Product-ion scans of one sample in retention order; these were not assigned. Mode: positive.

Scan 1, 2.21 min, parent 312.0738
- 170.037 100
- 138.011 41
- 280.044 27
- 206.047 26
- 172.033 25
- 268.043 22
- 128.975 12
- 146.984 11
- 208.052 11
- 188.041 9
- 224.055 9
- 171.042 9
- 282.039 8
- 207.044 8
- 286.064 8
- 234.040 8
- 281.046 8
- 250.032 8

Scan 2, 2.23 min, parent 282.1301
- 282.131 100
- 121.031 64
- 162.102 44
- 204.151 29
- 190.135 26
- 194.040 26
- 147.088 23
- 148.091 21
- 138.996 18
- 225.110 15
- 204.063 15
- 217.041 14
- 138.059 13
- 235.061 13
- 194.074 13
- 182.077 13
- 147.060 12
- 220.108 12

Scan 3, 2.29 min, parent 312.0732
- 170.036 100
- 172.035 32
- 138.010 31
- 280.046 28
- 206.046 13
- 172.010 12
- 178.041 12
- 282.046 11
- 196.041 11
- 312.074 10
- 224.054 9
- 188.033 9
- 195.035 9
- 146.987 8
- 225.064 7
- 191.099 7
- 233.031 7
- 234.037 7

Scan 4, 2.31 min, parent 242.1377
- 180.038 100
- 143.075 19
- 138.997 16
- 181.045 14
- 127.011 14
- 140.009 12
- 107.086 12
- 141.012 9
- 149.099 9
- 125.013 8
- 151.012 8
- 153.024 7
- 142.063 7
- 140.990 7
- 115.055 6
- 240.060 6
- 179.044 6
- 105.072 5

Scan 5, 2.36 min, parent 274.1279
- 135.078 100
- 163.076 41
- 121.064 37
- 139.079 25
- 107.050 24
- 117.070 21
- 172.067 18
- 192.100 16
- 242.146 15
- 107.086 13
- 136.085 12
- 143.071 12
- 150.089 12
- 131.092 10
- 145.043 10
- 137.098 10
- 181.085 10
- 147.076 10

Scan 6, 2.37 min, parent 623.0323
- 623.033 100
- 540.005 95
- 477.992 38
- 558.018 29
- 475.993 28
- 455.990 19
- 393.971 19
- 415.972 13
- 331.957 13
- 413.979 12
- 541.013 10
- 351.959 9
- 353.956 6
- 395.963 5
- 373.966 5
- 289.940 5
- 291.934 4
- 457.981 4

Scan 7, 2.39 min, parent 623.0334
- 540.006 100
- 623.029 89
- 477.986 36
- 558.015 29
- 475.993 23
- 455.989 20
- 393.971 18
- 415.973 17
- 413.980 17
- 331.954 13
- 541.006 11
- 289.942 7
- 457.980 7
- 353.952 7
- 351.959 7
- 287.946 5
- 309.949 5
- 125.991 5

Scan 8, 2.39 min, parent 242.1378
- 180.039 100
- 138.995 25
- 181.041 23
- 149.092 12
- 141.008 11
- 153.027 10
- 115.054 9
- 140.989 9
- 240.058 8
- 151.015 8
- 143.072 7
- 125.000 6
- 127.014 6
- 137.096 6
- 126.021 6
- 117.071 5
- 132.087 5
- 107.086 5

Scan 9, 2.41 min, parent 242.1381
- 180.041 100
- 181.041 22
- 138.993 16
- 141.012 12
- 127.012 10
- 107.074 9
- 140.009 9
- 125.018 8
- 149.095 7
- 137.093 7
- 153.026 7
- 165.049 6
- 138.104 6
- 143.008 6
- 240.055 6
- 109.103 5
- 145.073 5
- 96.047 5

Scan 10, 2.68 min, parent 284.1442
- 284.143 100
- 121.031 79
- 190.132 60
- 162.104 58
- 207.042 44
- 204.150 40
- 138.058 33
- 147.092 30
- 148.085 29
- 163.112 20
- 170.076 16
- 105.071 15
- 146.085 15
- 205.026 13
- 122.095 12
- 267.113 12
- 189.025 11
- 179.059 11

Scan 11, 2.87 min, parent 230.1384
- 127.012 100
- 128.017 37
- 143.008 33
- 129.020 16
- 109.102 12
- 193.059 11
- 130.074 11
- 138.012 10
- 211.063 9
- 188.118 9
- 133.104 8
- 204.061 7
- 107.086 7
- 127.982 7
- 169.013 6
- 105.068 6
- 166.133 6
- 141.009 6

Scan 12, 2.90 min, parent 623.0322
- 540.007 100
- 623.031 91
- 477.986 37
- 558.018 28
- 393.971 23
- 455.988 21
- 475.993 20
- 413.974 15
- 415.968 13
- 331.954 13
- 541.015 12
- 207.059 11
- 384.134 11
- 224.083 9
- 351.961 9
- 395.971 8
- 289.940 7
- 457.986 7

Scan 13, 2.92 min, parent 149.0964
- 107.073 100
- 106.066 88
- 105.073 41
- 117.058 30
- 116.064 25
- 115.054 19
- 103.052 19
- 95.085 14
- 108.057 13
- 132.084 11
- 96.088 7
- 119.089 7
- 108.080 7
- 129.059 5
- 118.044 5

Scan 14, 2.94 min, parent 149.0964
- 107.073 100
- 106.066 98
- 105.073 42
- 117.056 28
- 116.065 18
- 132.082 14
- 118.063 12
- 103.055 12
- 123.079 11
- 149.094 11
- 105.040 10
- 115.051 9
- 108.071 6
- 131.087 6
- 122.087 6
- 121.104 6
- 95.054 5
- 107.100 5

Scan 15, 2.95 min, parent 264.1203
- 188.025 100
- 190.024 35
- 202.041 26
- 145.101 23
- 218.041 21
- 204.055 19
- 153.060 17
- 262.055 16
- 206.038 15
- 178.043 14
- 169.086 14
- 179.044 14
- 220.047 14
- 178.092 13
- 120.084 12
- 137.998 12
- 149.090 11
- 220.030 11

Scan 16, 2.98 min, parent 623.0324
- 623.032 100
- 540.007 100
- 477.987 35
- 558.018 30
- 393.971 25
- 475.991 20
- 415.974 19
- 455.990 19
- 413.972 13
- 541.011 11
- 351.956 10
- 457.987 10
- 331.948 10
- 289.940 8
- 207.057 7
- 224.083 5
- 478.997 5
- 353.958 5

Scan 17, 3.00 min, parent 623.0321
- 540.006 100
- 623.031 93
- 477.990 44
- 558.016 33
- 393.973 24
- 475.994 24
- 455.983 17
- 413.977 16
- 331.952 13
- 415.969 12
- 541.014 10
- 207.054 9
- 289.945 9
- 224.081 9
- 457.982 7
- 351.967 7
- 291.937 7
- 287.948 5

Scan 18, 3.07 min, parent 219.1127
- 125.013 100
- 97.102 97
- 202.137 86
- 134.099 77
- 128.063 68
- 163.035 67
- 190.040 66
- 105.066 54
- 112.076 52
- 152.025 52
- 149.016 49
- 179.063 37
- 125.095 34
- 154.126 34
- 189.051 33
- 133.078 33
- 142.077 32
- 154.077 32

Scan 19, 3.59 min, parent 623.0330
- 540.007 100
- 623.032 86
- 477.991 38
- 558.013 28
- 393.970 23
- 475.994 23
- 455.990 20
- 336.177 17
- 415.973 15
- 331.953 14
- 182.082 14
- 308.145 13
- 541.009 13
- 413.970 11
- 351.959 7
- 289.943 7
- 457.986 7
- 287.950 7

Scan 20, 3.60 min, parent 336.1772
- 194.073 100
- 336.177 40
- 196.070 25
- 164.071 18
- 266.096 14
- 136.077 11
- 195.075 9
- 308.111 8
- 334.162 8
- 261.144 7
- 151.034 6
- 290.078 5
- 205.043 5
- 290.111 4
- 182.082 3
- 279.154 3
- 310.112 3
- 291.099 3

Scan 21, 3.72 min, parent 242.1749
- 196.051 100
- 138.995 69
- 127.012 66
- 143.074 56
- 140.991 47
- 116.060 42
- 115.056 37
- 109.100 35
- 181.046 34
- 224.049 30
- 125.017 30
- 128.015 29
- 198.049 28
- 137.013 21
- 197.050 21
- 206.098 20
- 144.059 19
- 141.127 18

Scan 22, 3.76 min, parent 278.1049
- 194.073 100
- 196.070 30
- 278.104 19
- 195.077 15
- 205.081 13
- 151.030 9
- 205.038 7
- 204.022 6
- 177.049 4
- 207.036 3
- 142.076 3
- 206.035 3
- 250.114 3
- 153.030 3
- 232.018 2

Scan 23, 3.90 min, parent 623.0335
- 623.032 100
- 540.005 97
- 477.988 41
- 558.016 34
- 393.972 26
- 475.992 22
- 455.987 22
- 415.971 17
- 413.978 14
- 331.953 12
- 541.006 12
- 351.956 9
- 289.945 8
- 446.298 8
- 559.022 7
- 457.982 7
- 395.969 6
- 290.926 5

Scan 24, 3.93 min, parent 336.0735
- 290.068 100
- 292.066 24
- 291.074 16
- 210.101 5
- 244.061 3
- 336.073 3
- 293.065 3

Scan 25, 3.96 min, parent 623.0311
- 623.033 100
- 540.007 100
- 477.988 37
- 558.017 32
- 475.994 21
- 393.971 20
- 455.988 19
- 413.979 13
- 415.973 12
- 331.956 12
- 541.011 11
- 457.983 8
- 289.946 7
- 351.957 6
- 395.970 6
- 446.301 5
- 353.956 4
- 478.991 4

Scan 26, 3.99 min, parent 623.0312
- 623.032 100
- 540.004 95
- 477.988 37
- 558.019 33
- 475.993 24
- 455.988 21
- 393.970 20
- 415.971 15
- 413.978 15
- 541.010 12
- 331.952 9
- 457.981 8
- 289.943 8
- 291.939 7
- 351.959 7
- 478.990 6
- 353.955 5
- 559.023 5

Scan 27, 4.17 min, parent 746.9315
- 480.277 100
- 481.280 30
- 498.287 28
- 126.022 14
- 462.266 11
- 482.280 9
- 355.262 9
- 499.290 9
- 246.169 7
- 337.252 6
- 228.158 4
- 464.277 3
- 463.271 3
- 356.265 3
- 500.288 2
- 483.278 2

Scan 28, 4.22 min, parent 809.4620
- 294.168 100
- 312.179 53
- 219.138 47
- 201.127 28
- 248.164 27
- 266.174 18
- 295.173 14
- 135.081 14
- 480.276 13
- 276.158 12
- 313.183 10
- 121.065 10
- 173.133 8
- 237.148 7
- 183.116 7
- 220.141 7
- 184.096 5
- 126.022 4

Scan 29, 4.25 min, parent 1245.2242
- 995.573 100
- 498.287 88
- 996.577 58
- 480.278 55
- 997.576 32
- 499.291 26
- 481.278 16
- 497.336 11
- 998.578 10
- 482.275 7
- 500.286 7
- 520.269 4
- 999.580 4
- 995.349 3
- 462.276 3
- 464.301 2

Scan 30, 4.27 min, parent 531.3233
- 406.309 100
- 531.325 94
- 407.314 29
- 405.325 15
- 408.317 4
- 238.103 3
- 529.317 3

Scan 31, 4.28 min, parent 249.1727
- 119.087 100
- 133.100 78
- 175.113 75
- 147.117 60
- 160.112 48
- 107.086 38
- 212.088 35
- 204.136 30
- 176.117 30
- 230.061 28
- 135.119 23
- 188.055 23
- 202.069 20
- 131.087 18
- 214.167 18
- 161.123 17
- 129.071 17
- 105.071 16

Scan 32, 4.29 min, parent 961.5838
- 464.299 100
- 446.288 95
- 335.236 48
- 480.276 37
- 447.293 31
- 428.279 28
- 465.304 28
- 410.268 21
- 498.284 20
- 353.246 13
- 336.239 12
- 481.281 12
- 430.261 10
- 429.282 9
- 412.280 9
- 371.260 7
- 462.267 7
- 355.260 7

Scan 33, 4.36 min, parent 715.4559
- 464.281 100
- 465.286 31
- 339.266 14
- 201.165 10
- 208.064 10
- 466.283 9
- 215.178 9
- 126.022 8
- 302.142 7
- 175.149 4
- 321.255 4
- 161.133 4
- 340.271 4
- 288.127 4
- 382.203 3
- 480.274 3
- 216.163 3
- 354.168 3

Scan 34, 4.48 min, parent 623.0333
- 540.008 100
- 623.032 93
- 558.017 37
- 477.988 37
- 475.994 28
- 455.988 22
- 393.968 21
- 415.970 17
- 541.008 13
- 413.976 12
- 331.953 12
- 351.961 8
- 289.944 6
- 290.926 6
- 478.982 6
- 291.939 5
- 287.950 5
- 457.982 5

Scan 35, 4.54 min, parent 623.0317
- 623.032 100
- 540.005 99
- 477.988 41
- 558.017 34
- 475.994 23
- 393.969 20
- 455.982 17
- 413.976 14
- 331.952 13
- 415.973 13
- 541.013 12
- 351.960 9
- 457.983 7
- 289.942 7
- 559.022 5
- 353.957 5
- 287.947 5
- 333.949 5

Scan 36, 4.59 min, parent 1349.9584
- 414.298 100
- 432.309 59
- 899.635 48
- 450.320 39
- 415.301 29
- 900.638 29
- 433.312 17
- 451.323 11
- 901.641 9
- 448.304 7
- 416.305 5
- 434.315 3
- 452.326 2
- 902.645 2

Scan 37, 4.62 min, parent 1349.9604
- 432.308 100
- 414.298 86
- 899.635 70
- 450.321 63
- 900.641 43
- 415.308 34
- 433.304 24
- 464.282 22
- 448.300 18
- 482.287 18
- 451.324 18
- 500.302 14
- 465.285 12
- 901.648 11
- 483.300 8
- 949.625 7
- 449.315 7
- 450.255 6

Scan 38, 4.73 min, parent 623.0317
- 540.006 100
- 623.031 82
- 477.988 36
- 558.016 29
- 393.970 25
- 475.994 22
- 455.985 22
- 413.975 17
- 415.973 13
- 331.956 11
- 541.012 10
- 351.959 10
- 125.992 6
- 457.983 6
- 291.937 6
- 478.989 5
- 269.938 5
- 289.943 5

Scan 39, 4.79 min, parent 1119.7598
- 448.304 100
- 895.605 57
- 430.294 40
- 896.608 34
- 449.307 30
- 431.297 12
- 897.612 11
- 450.311 6
- 898.616 3
- 412.283 2
- 432.301 2

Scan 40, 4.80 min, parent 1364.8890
- 470.287 100
- 448.305 48
- 471.291 28
- 466.315 18
- 430.294 16
- 449.306 15
- 895.605 14
- 896.607 9
- 917.586 8
- 467.317 6
- 472.292 5
- 431.300 5
- 918.597 5
- 897.605 4
- 450.309 3
- 691.439 3
- 464.277 2

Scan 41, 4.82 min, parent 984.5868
- 430.294 100
- 448.304 48
- 431.297 27
- 355.262 19
- 337.251 18
- 412.283 16
- 449.307 14
- 356.266 5
- 413.287 5
- 338.254 4
- 414.296 4
- 432.299 4
- 319.240 4
- 446.288 3
- 450.311 2

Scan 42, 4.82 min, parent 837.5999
- 430.295 100
- 448.304 63
- 355.261 33
- 337.251 29
- 431.296 27
- 412.285 18
- 449.306 18
- 446.290 13
- 372.289 11
- 356.268 9
- 390.297 9
- 373.277 7
- 432.299 6
- 338.254 6
- 319.242 6
- 354.278 6
- 447.290 5
- 414.305 5

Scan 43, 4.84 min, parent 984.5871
- 430.293 100
- 448.304 53
- 446.289 46
- 431.297 28
- 355.261 20
- 337.252 16
- 412.284 16
- 449.307 14
- 447.293 14
- 353.248 6
- 356.264 5
- 432.302 4
- 414.299 4
- 413.287 4
- 338.255 4
- 428.279 4
- 319.240 3
- 450.311 2

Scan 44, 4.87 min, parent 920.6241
- 430.293 100
- 448.303 49
- 431.297 28
- 355.262 20
- 337.251 19
- 412.283 16
- 446.289 15
- 449.308 13
- 470.286 11
- 356.264 5
- 413.285 5
- 338.254 5
- 432.299 5
- 447.292 5
- 414.297 4
- 319.242 4
- 471.293 4
- 473.323 2

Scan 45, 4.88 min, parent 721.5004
- 256.189 100
- 274.200 88
- 163.148 16
- 181.159 15
- 275.203 14
- 257.192 14
- 430.294 8
- 337.251 5
- 412.282 4
- 355.262 4
- 431.298 3
- 210.186 2
- 448.304 2
- 121.102 2
- 164.151 2

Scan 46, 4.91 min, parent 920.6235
- 430.294 100
- 470.285 84
- 448.303 46
- 471.291 30
- 431.296 24
- 412.283 23
- 337.251 21
- 355.262 20
- 472.299 17
- 414.297 11
- 449.305 11
- 473.308 8
- 432.303 7
- 476.335 6
- 413.287 6
- 356.265 6
- 338.258 5
- 319.241 4

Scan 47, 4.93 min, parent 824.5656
- 430.294 100
- 355.260 40
- 448.306 35
- 337.250 31
- 431.296 29
- 412.284 28
- 449.308 11
- 414.297 11
- 356.267 10
- 413.280 10
- 339.256 8
- 319.237 6
- 338.255 6
- 379.247 6
- 432.304 6
- 377.232 6
- 158.085 5
- 375.201 5

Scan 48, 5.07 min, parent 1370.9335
- 472.301 100
- 473.305 27
- 432.309 10
- 450.318 9
- 921.619 9
- 470.286 7
- 414.299 7
- 922.621 5
- 474.309 5
- 451.323 3
- 433.313 3
- 899.640 2
- 471.286 2

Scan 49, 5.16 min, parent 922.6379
- 414.298 100
- 432.309 31
- 415.302 30
- 430.293 15
- 433.313 9
- 339.267 8
- 450.320 6
- 448.303 6
- 472.302 6
- 416.305 5
- 431.297 4
- 412.282 4
- 473.317 4
- 355.262 3
- 158.082 3
- 321.257 3
- 337.252 3
- 201.163 2

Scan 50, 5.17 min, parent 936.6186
- 414.299 100
- 472.302 38
- 415.301 31
- 432.310 31
- 463.306 24
- 473.317 22
- 428.316 15
- 427.315 12
- 446.289 12
- 339.265 11
- 430.293 11
- 433.312 10
- 271.206 10
- 448.304 9
- 464.299 8
- 409.306 8
- 474.318 8
- 450.317 7

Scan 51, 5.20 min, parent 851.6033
- 473.323 100
- 177.165 82
- 455.313 68
- 343.263 66
- 427.318 59
- 409.309 45
- 437.302 38
- 474.331 35
- 325.251 34
- 149.100 31
- 463.308 27
- 414.292 27
- 233.157 26
- 191.143 24
- 185.134 22
- 271.204 21
- 474.296 21
- 456.315 20

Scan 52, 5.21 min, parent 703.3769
- 703.377 100
- 414.298 3
- 657.373 1
- 415.303 1

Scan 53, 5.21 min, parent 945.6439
- 177.164 100
- 455.313 79
- 473.323 42
- 456.316 25
- 472.302 25
- 409.308 24
- 427.320 23
- 203.179 19
- 414.299 18
- 189.164 17
- 279.159 14
- 178.166 14
- 474.326 13
- 437.302 9
- 175.149 8
- 233.153 8
- 428.325 7
- 410.314 7

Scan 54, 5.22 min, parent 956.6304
- 466.296 100
- 467.298 26
- 482.293 24
- 414.298 17
- 126.023 12
- 341.284 9
- 468.296 8
- 483.296 7
- 469.296 6
- 472.303 6
- 177.163 5
- 432.310 5
- 415.300 4
- 455.320 4
- 487.304 4
- 473.313 4
- 464.288 4
- 480.279 3

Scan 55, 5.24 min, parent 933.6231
- 414.298 100
- 482.292 65
- 415.302 31
- 432.310 27
- 466.297 22
- 483.297 22
- 126.022 16
- 464.285 9
- 430.292 9
- 433.311 8
- 339.268 8
- 467.299 6
- 484.290 6
- 472.299 6
- 177.165 5
- 463.306 5
- 416.307 5
- 473.308 4

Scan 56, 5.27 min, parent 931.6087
- 414.298 100
- 482.292 83
- 459.342 35
- 483.296 28
- 415.301 28
- 432.307 24
- 126.023 23
- 441.331 19
- 355.262 17
- 373.274 15
- 504.313 15
- 464.281 12
- 339.266 11
- 433.311 10
- 460.347 9
- 539.303 9
- 430.295 8
- 466.301 8

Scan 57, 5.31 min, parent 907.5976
- 481.297 100
- 383.329 91
- 463.287 54
- 365.319 40
- 384.333 28
- 482.300 28
- 355.261 24
- 373.272 24
- 401.340 22
- 414.298 15
- 464.290 14
- 391.281 13
- 366.322 12
- 483.299 8
- 402.345 7
- 374.277 7
- 337.252 7
- 356.267 6

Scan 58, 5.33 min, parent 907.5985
- 383.329 100
- 481.296 72
- 463.288 30
- 365.318 29
- 384.333 28
- 355.260 24
- 414.299 23
- 482.300 20
- 373.271 17
- 401.339 16
- 366.321 11
- 428.278 11
- 415.302 9
- 391.281 8
- 432.311 8
- 461.289 8
- 337.255 7
- 464.293 7

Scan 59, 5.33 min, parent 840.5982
- 414.299 100
- 415.307 40
- 430.292 25
- 432.310 23
- 339.267 19
- 355.262 14
- 397.304 14
- 448.304 10
- 337.257 8
- 431.298 8
- 416.313 8
- 433.309 7
- 373.267 6
- 412.284 6
- 321.256 4
- 450.321 4
- 398.309 4
- 201.162 4

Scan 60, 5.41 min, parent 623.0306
- 540.005 100
- 623.033 92
- 477.988 38
- 558.017 34
- 475.996 23
- 393.971 23
- 455.986 18
- 415.972 15
- 541.010 14
- 331.953 13
- 413.971 13
- 351.957 9
- 457.983 8
- 289.941 8
- 287.946 5
- 353.958 5
- 290.926 5
- 291.940 4

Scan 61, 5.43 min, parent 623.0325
- 540.006 100
- 623.031 98
- 477.989 42
- 558.016 35
- 475.997 23
- 393.967 23
- 455.986 15
- 415.971 15
- 413.976 14
- 331.953 12
- 541.007 10
- 289.943 9
- 351.955 8
- 457.987 6
- 478.990 5
- 353.952 5
- 395.966 4
- 290.920 4

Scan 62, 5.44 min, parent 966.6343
- 414.299 100
- 430.294 36
- 415.302 31
- 432.310 28
- 448.306 20
- 383.327 18
- 481.296 14
- 431.299 9
- 433.316 9
- 482.301 7
- 384.329 6
- 450.319 6
- 416.311 6
- 339.265 5
- 355.259 5
- 449.311 5
- 412.283 5
- 401.337 5

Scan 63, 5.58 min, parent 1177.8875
- 357.277 100
- 358.280 26
- 375.288 14
- 376.291 4
- 359.284 3
- 339.268 3
- 785.589 2

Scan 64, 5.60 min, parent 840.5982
- 414.298 100
- 430.292 92
- 415.307 35
- 448.304 30
- 432.306 25
- 355.258 24
- 431.296 19
- 337.253 19
- 412.287 18
- 397.311 12
- 339.266 11
- 449.303 11
- 357.273 9
- 433.314 8
- 413.302 7
- 358.284 6
- 450.312 6
- 356.265 5

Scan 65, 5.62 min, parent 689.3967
- 689.397 100
- 208.090 7
- 414.299 3
- 210.086 3
- 687.378 2
- 289.213 2
- 472.295 2
- 224.084 2
- 209.055 2
- 687.337 1
- 207.058 1
- 463.314 1
- 357.270 1
- 485.281 1
- 271.205 1
- 686.371 1
- 473.325 1
- 643.406 1

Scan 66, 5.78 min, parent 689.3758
- 208.088 100
- 210.086 26
- 689.379 16
- 209.093 12
- 211.089 3

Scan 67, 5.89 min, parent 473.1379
- 207.057 100
- 179.062 41
- 224.083 39
- 125.016 29
- 209.055 20
- 208.061 11
- 206.074 11
- 181.058 9
- 226.080 8
- 149.097 7
- 127.013 6
- 470.289 6
- 180.065 5
- 189.045 5
- 163.033 5
- 187.150 5
- 189.162 4
- 185.132 4

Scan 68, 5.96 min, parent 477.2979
- 207.057 100
- 224.082 62
- 209.059 49
- 179.063 47
- 477.294 46
- 125.016 39
- 208.063 29
- 226.080 18
- 181.058 13
- 161.135 12
- 127.011 12
- 206.073 12
- 175.150 9
- 180.067 8
- 177.166 7
- 191.049 7
- 147.117 7
- 187.151 7

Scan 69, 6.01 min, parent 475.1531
- 207.057 100
- 179.062 34
- 224.082 31
- 209.057 22
- 473.301 19
- 472.301 18
- 208.060 14
- 125.015 14
- 181.062 11
- 226.084 11
- 175.148 8
- 127.012 8
- 173.135 8
- 189.049 8
- 159.117 6
- 206.071 6
- 95.088 5
- 131.082 5

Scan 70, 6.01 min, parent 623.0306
- 540.006 100
- 623.035 90
- 477.989 38
- 558.015 30
- 393.970 29
- 475.993 25
- 620.360 22
- 455.985 20
- 415.970 16
- 621.364 15
- 331.953 14
- 413.976 13
- 541.011 10
- 351.958 8
- 289.937 6
- 559.023 6
- 274.929 6
- 373.967 6

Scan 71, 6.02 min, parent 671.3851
- 671.387 100
- 625.383 2
- 626.390 1

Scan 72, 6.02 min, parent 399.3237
- 161.134 100
- 215.179 99
- 201.164 91
- 133.101 78
- 399.320 71
- 135.118 70
- 159.117 68
- 255.210 68
- 147.118 67
- 175.147 63
- 173.132 62
- 121.102 60
- 203.174 58
- 187.148 53
- 227.181 53
- 213.165 48
- 381.306 46
- 149.135 45

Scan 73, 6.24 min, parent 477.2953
- 477.295 100
- 201.163 8
- 95.087 5
- 187.148 5
- 109.096 5
- 165.092 4
- 159.121 4
- 161.136 4
- 203.142 4
- 189.161 4
- 149.131 4
- 175.112 4
- 147.117 3
- 123.112 3
- 191.108 3
- 175.147 3
- 149.098 3
- 145.100 3

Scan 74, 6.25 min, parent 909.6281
- 414.300 100
- 455.313 54
- 430.294 41
- 409.308 38
- 477.297 37
- 415.305 34
- 177.165 28
- 441.337 26
- 437.304 26
- 453.301 26
- 432.312 24
- 247.166 23
- 233.152 21
- 423.324 19
- 448.308 16
- 431.302 15
- 456.307 15
- 149.098 15

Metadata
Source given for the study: animalia
Acquired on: maXis
Preparation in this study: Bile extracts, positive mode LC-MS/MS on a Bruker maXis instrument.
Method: positive mode LC-MS/MS, maXis
Material: bile
Study: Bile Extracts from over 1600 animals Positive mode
